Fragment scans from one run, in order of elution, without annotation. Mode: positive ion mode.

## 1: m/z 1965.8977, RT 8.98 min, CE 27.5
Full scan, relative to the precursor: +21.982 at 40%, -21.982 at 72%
M 5-25%: 143.925 234.893 242.243 253.239 262.202 458.526 485.521 | S 25-60%: 146.982 597.491 622.493 647.493 721.484 745.486 804.560 858.372 | Vs >60%: 184.074 621.491

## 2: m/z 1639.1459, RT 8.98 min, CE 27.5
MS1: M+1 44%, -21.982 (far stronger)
M 5-25%: 112.735 115.742 | S 25-60%: 143.482 179.773 598.661 648.504 945.011 1148.605 1478.214 | Vs >60%: 184.073 647.502

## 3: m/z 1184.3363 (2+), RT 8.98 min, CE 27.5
M 5-25%: 236.763 451.808 | S 25-60%: 507.443 575.508 671.464 721.482 830.578 1172.820 | Vs >60%: 597.491 621.489 622.499 647.502 780.556

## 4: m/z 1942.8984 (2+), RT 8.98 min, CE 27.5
W <5%: 465.238 576.506 648.500 754.540 831.575 1153.329 2510.770 3193.145 3380.508 | M 5-25%: 575.508 598.491 599.500 622.491 647.503 722.483 745.479 746.486 758.583 771.498 782.569 805.562 830.568 1538.130 | S 25-60%: 621.489 781.557 804.554 | Vs >60%: 597.487 721.481 780.554

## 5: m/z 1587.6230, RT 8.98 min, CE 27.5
M 5-25%: 111.151 145.854 163.269 164.026 276.604 321.400 408.162 569.632 622.499 645.940 810.743 932.592 1140.916 1493.920 | S 25-60%: 146.982 597.491 621.492 647.507 | Vs >60%: 184.074

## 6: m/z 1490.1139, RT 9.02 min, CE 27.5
W <5%: 125.000 198.090 732.562 | Vs >60%: 184.074

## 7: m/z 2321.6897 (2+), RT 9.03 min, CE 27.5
M 5-25%: 575.505 598.497 621.485 647.500 720.378 722.487 734.664 745.487 758.573 804.556 830.574 1689.199 2131.818 | S 25-60%: 721.482 781.555 | Vs >60%: 597.488 780.556

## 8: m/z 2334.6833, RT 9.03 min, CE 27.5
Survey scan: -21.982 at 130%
M 5-25%: 179.294 202.641 208.743 292.490 325.989 342.484 400.977 | S 25-60%: 198.089 350.924 395.579 555.904 555.989 598.497 614.107 721.486 993.043 1202.760 1518.426 2022.393 | Vs >60%: 184.073 597.488 780.556

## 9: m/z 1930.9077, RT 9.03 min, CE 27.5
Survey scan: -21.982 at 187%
W <5%: 151.110 | M 5-25%: 180.684 198.089 346.171 393.072 575.506 598.493 623.501 722.481 745.489 758.568 781.564 | S 25-60%: 146.982 721.480 780.549 | Vs >60%: 184.074 597.486

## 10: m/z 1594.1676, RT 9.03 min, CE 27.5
W <5%: 115.522 115.535 129.744 138.108 161.117 175.630 198.069 211.286 320.274 447.326 791.147 | M 5-25%: 185.077 777.959 872.128 1086.849 1119.264 1173.208 | Vs >60%: 184.074

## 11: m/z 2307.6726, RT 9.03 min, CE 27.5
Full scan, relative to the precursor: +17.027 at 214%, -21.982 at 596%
W <5%: 167.097 | M 5-25%: 198.089 307.213 502.330 597.484 616.474 721.479 758.562 780.556 781.555 1028.095 1268.582 1935.196 | Vs >60%: 184.074

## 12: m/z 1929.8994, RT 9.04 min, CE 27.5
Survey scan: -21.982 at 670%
M 5-25%: 173.436 198.089 202.392 209.621 346.309 353.104 365.797 515.971 598.489 622.486 804.566 902.812 | S 25-60%: 146.982 621.490 780.556 | Vs >60%: 184.074 597.486 721.479

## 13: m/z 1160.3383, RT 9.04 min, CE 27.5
M 5-25%: 104.145 148.856 286.832 353.105 405.959 722.114 778.862 783.102 1140.846 | S 25-60%: 86.097 598.490 721.477 | Vs >60%: 91.948 91.955 146.982 597.486

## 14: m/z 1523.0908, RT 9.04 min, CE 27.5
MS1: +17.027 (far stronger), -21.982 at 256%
W <5%: 114.231 150.335 171.747 185.518 252.903 783.078 1143.334 | M 5-25%: 185.077 186.078 | Vs >60%: 184.074

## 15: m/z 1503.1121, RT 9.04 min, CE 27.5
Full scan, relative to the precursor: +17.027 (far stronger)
M 5-25%: 125.001 156.220 156.748 185.078 200.526 259.786 284.521 316.408 442.702 450.994 608.125 751.542 1054.090 1156.495 | Vs >60%: 184.074

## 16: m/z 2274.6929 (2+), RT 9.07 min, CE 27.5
M 5-25%: 759.576 772.586 1516.138 1517.136 | Vs >60%: 758.572

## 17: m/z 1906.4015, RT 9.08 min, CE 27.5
W <5%: 502.332 507.458 598.490 722.487 781.559 1201.779 1304.632 | M 5-25%: 146.982 198.089 575.504 721.482 758.571 780.555 | S 25-60%: 597.487 | Vs >60%: 184.074

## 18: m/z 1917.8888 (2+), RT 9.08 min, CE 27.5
W <5%: 502.331 576.513 772.593 782.556 1539.110 | M 5-25%: 575.508 598.490 722.485 1538.128 | S 25-60%: 781.558 | Vs >60%: 597.488 721.481 780.555

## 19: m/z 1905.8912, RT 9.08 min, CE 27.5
W <5%: 153.491 330.919 681.238 | M 5-25%: 146.982 198.089 507.409 507.476 575.506 721.479 758.570 780.557 1600.841 | S 25-60%: 597.489 | Vs >60%: 184.074

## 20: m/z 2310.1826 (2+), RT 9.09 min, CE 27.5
W <5%: 517.398 601.523 624.511 723.492 773.598 1248.908 1895.085 2499.578 | M 5-25%: 575.508 598.490 621.486 623.505 722.485 747.496 780.692 782.566 806.570 807.571 1538.107 1539.111 4570.543 | S 25-60%: 597.488 721.481 781.558 | Vs >60%: 780.554

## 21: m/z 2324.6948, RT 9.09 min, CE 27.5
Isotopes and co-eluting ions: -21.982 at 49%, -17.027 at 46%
W <5%: 169.177 171.377 180.462 193.324 219.778 254.340 278.125 349.502 395.243 484.906 | M 5-25%: 198.089 507.375 575.509 597.489 598.492 623.501 721.488 722.482 758.576 780.560 781.561 1473.303 1601.131 2164.877 | Vs >60%: 184.074

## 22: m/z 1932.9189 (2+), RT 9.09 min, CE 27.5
M 5-25%: 283.852 575.515 599.496 623.500 624.506 747.493 759.570 806.572 871.833 1038.072 1467.166 1600.561 2216.871 2845.310 3606.170 | S 25-60%: 598.490 721.483 722.481 758.572 782.557 | Vs >60%: 597.488 780.557 781.561

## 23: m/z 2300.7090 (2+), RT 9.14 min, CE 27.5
W <5%: 319.213 379.676 407.171 807.588 | M 5-25%: 407.226 478.330 502.333 575.507 576.511 599.494 723.489 724.490 747.495 758.697 760.583 772.591 783.572 785.588 806.573 1164.312 1385.550 1516.138 1517.128 1542.133 1543.125 3004.999 | S 25-60%: 597.485 598.489 721.481 722.483 759.578 782.558 784.584 | Vs >60%: 758.572 780.552 781.558

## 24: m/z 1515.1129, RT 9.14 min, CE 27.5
W <5%: 125.000 758.572 | Vs >60%: 184.074

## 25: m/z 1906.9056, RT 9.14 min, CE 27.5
W <5%: 185.077 478.334 576.509 | M 5-25%: 146.982 198.089 502.329 575.504 598.495 721.483 722.483 758.574 780.554 781.552 | S 25-60%: 597.488 | Vs >60%: 184.074

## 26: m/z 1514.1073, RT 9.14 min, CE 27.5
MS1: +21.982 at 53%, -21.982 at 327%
W <5%: 111.004 120.565 124.999 149.157 283.869 1110.820 | M 5-25%: 1020.732 | Vs >60%: 184.074

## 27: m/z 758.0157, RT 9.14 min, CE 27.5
W <5%: 86.097 | Vs >60%: 184.074

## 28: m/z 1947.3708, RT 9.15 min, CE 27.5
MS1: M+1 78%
W <5%: 146.981 185.077 187.397 211.272 235.347 246.320 291.445 419.792 456.605 758.582 1209.673 | M 5-25%: 198.089 502.335 575.502 597.494 1615.990 | Vs >60%: 184.074

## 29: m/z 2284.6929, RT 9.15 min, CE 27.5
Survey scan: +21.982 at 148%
M 5-25%: 198.089 202.606 214.096 291.590 473.346 513.127 575.504 598.486 637.564 722.485 | S 25-60%: 597.487 721.482 780.557 | Vs >60%: 184.074

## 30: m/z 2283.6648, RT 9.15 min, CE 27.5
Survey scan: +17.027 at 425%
M 5-25%: 162.761 162.891 205.622 209.118 222.126 236.109 242.315 258.854 290.169 304.626 365.955 | S 25-60%: 575.511 597.490 721.487 1174.164 1308.990 1458.527 1922.533 | Vs >60%: 184.074 780.557

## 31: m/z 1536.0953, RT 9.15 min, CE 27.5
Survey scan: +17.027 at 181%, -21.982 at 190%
M 5-25%: 157.593 160.823 188.671 250.750 440.582 522.272 540.816 649.770 783.035 863.186 1083.221 1095.360 1344.946 | S 25-60%: 198.089 478.329 502.329 | Vs >60%: 184.074

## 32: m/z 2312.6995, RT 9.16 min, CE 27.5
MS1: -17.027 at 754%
W <5%: 160.902 166.527 179.042 185.077 194.216 329.292 375.887 502.333 609.080 665.543 749.509 824.293 979.016 | M 5-25%: 198.090 575.504 576.510 599.496 601.516 623.506 624.509 625.509 723.492 747.503 748.500 782.562 806.571 807.573 | S 25-60%: 598.491 721.480 722.485 780.554 781.555 | Vs >60%: 184.074 597.487

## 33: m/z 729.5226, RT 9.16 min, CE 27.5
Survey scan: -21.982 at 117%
M 5-25%: 62.087 91.949 91.955 293.174 454.909 | Vs >60%: 184.074

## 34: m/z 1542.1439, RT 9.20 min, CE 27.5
W <5%: 125.000 758.572 | Vs >60%: 184.074

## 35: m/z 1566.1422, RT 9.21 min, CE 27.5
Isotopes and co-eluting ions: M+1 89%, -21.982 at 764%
W <5%: 125.000 198.090 597.487 598.491 624.506 721.480 722.482 747.497 781.555 808.583 | M 5-25%: 146.982 623.502 | Vs >60%: 184.074

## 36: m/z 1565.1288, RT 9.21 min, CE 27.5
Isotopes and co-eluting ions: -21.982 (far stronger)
W <5%: 125.000 147.985 185.077 188.009 599.497 625.510 | M 5-25%: 198.089 465.239 575.505 576.509 601.520 602.523 722.484 748.498 781.558 807.572 | S 25-60%: 598.491 624.505 721.480 747.496 780.554 806.570 | Vs >60%: 146.982 184.074 597.487 623.502

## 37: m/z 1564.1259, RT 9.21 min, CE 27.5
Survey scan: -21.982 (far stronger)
W <5%: 188.009 502.335 576.510 599.494 621.492 722.491 748.503 807.574 | M 5-25%: 198.090 465.240 598.488 601.521 624.504 781.563 | S 25-60%: 184.074 575.505 721.480 747.496 780.553 806.569 | Vs >60%: 146.982 597.487 623.503

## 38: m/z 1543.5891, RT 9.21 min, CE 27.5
W <5%: 125.000 | M 5-25%: 185.077 | Vs >60%: 184.074

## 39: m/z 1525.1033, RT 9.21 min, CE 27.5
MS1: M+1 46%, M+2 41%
W <5%: 125.000 | M 5-25%: 185.077 | Vs >60%: 184.074

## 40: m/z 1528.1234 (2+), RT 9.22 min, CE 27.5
M 5-25%: 211.142 218.434 238.973 301.536 304.738 381.215 381.267 419.467 503.335 576.518 588.732 595.163 642.726 756.215 772.593 813.054 874.281 887.045 1020.738 1148.844 1149.345 | S 25-60%: 478.332 575.510 598.493 722.488 759.580 770.578 781.553 | Vs >60%: 502.331 597.487 721.481 758.569 780.548

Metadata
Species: Mus musculus
Instrument: Thermo Q Exactive Orbitrap
Treatment: vehicle
Material: blood plasma
Medium: linoleic acid-enriched diet
Run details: chromatography: Reversed phase; Thermo Acclaim C30 (150 x 2.1mm,3um); diet: LA; sample source: Plasma
Project: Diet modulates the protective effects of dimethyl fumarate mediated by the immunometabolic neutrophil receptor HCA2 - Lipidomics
